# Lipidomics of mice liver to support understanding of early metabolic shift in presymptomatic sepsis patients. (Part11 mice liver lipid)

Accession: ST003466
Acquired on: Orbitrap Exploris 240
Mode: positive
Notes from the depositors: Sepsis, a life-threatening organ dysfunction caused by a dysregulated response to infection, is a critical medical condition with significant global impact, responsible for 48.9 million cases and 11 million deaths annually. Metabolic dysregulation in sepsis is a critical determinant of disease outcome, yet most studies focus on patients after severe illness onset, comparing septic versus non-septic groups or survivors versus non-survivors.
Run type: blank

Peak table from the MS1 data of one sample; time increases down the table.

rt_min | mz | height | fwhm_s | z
17.61 | 767.561 | 7.9e4 | 7 | -
17.61 | 825.605 | 7.0e4 | 7 | -
17.61 | 757.555 | 6.0e4 | 11 | -
17.61 | 820.603 | 5.2e4 | 11 | -
17.61 | 301.148 | 4.7e4 | 3 | -
17.62 | 743.545 | 1.1e5 | 16 | -
17.62 | 485.388 | 5.8e4 | 13 | -
17.62 | 601.472 | 4.9e4 | 35 | -
17.63 | 701.409 | 6.9e4 | 13 | -
17.63 | 769.563 | 5.9e4 | 15 | -
17.63 | 372.102 | 5.6e4 | 71 | -
17.63 | 1100.814 | 5.0e4 | 3 | 1
17.63 | 672.526 | 4.8e4 | 11 | -
17.63 | 480.426 | 4.7e4 | 5 | -
17.64 | 798.927 | 5.7e4 | 8 | -
17.64 | 695.522 | 5.5e4 | 8 | -
17.64 | 703.215 | 5.5e4 | 22 | -
17.64 | 1021.701 | 5.1e4 | 21 | -
17.64 | 1159.357 | 5.1e4 | 13 | -
17.64 | 584.358 | 5.1e4 | 24 | -
17.64 | 466.374 | 5.1e4 | 4 | -
17.64 | 339.345 | 4.8e4 | 35 | -
17.65 | 992.958 | 1.2e5 | 7 | 1
17.65 | 799.589 | 6.1e4 | 6 | -
17.65 | 821.603 | 6.0e4 | 19 | -
17.65 | 535.335 | 4.8e4 | 7 | -
17.66 | 936.895 | 1.5e5 | 7 | 1
17.66 | 682.514 | 7.9e4 | 30 | -
17.66 | 1043.772 | 6.7e4 | 44 | -
17.66 | 957.824 | 5.8e4 | 4 | -
17.66 | 607.960 | 5.5e4 | 34 | -
17.66 | 656.494 | 5.3e4 | 30 | -
17.68 | 836.623 | 9.6e4 | 47 | -
17.68 | 941.851 | 8.3e4 | 7 | 1
17.68 | 1048.803 | 6.8e4 | 37 | -
17.68 | 327.008 | 5.5e4 | 84 | -
17.69 | 743.546 | 7.3e4 | 13 | -
17.69 | 740.884 | 6.6e4 | 36 | -
17.69 | 541.450 | 4.9e4 | 7 | -
17.69 | 389.338 | 4.8e4 | 7 | -
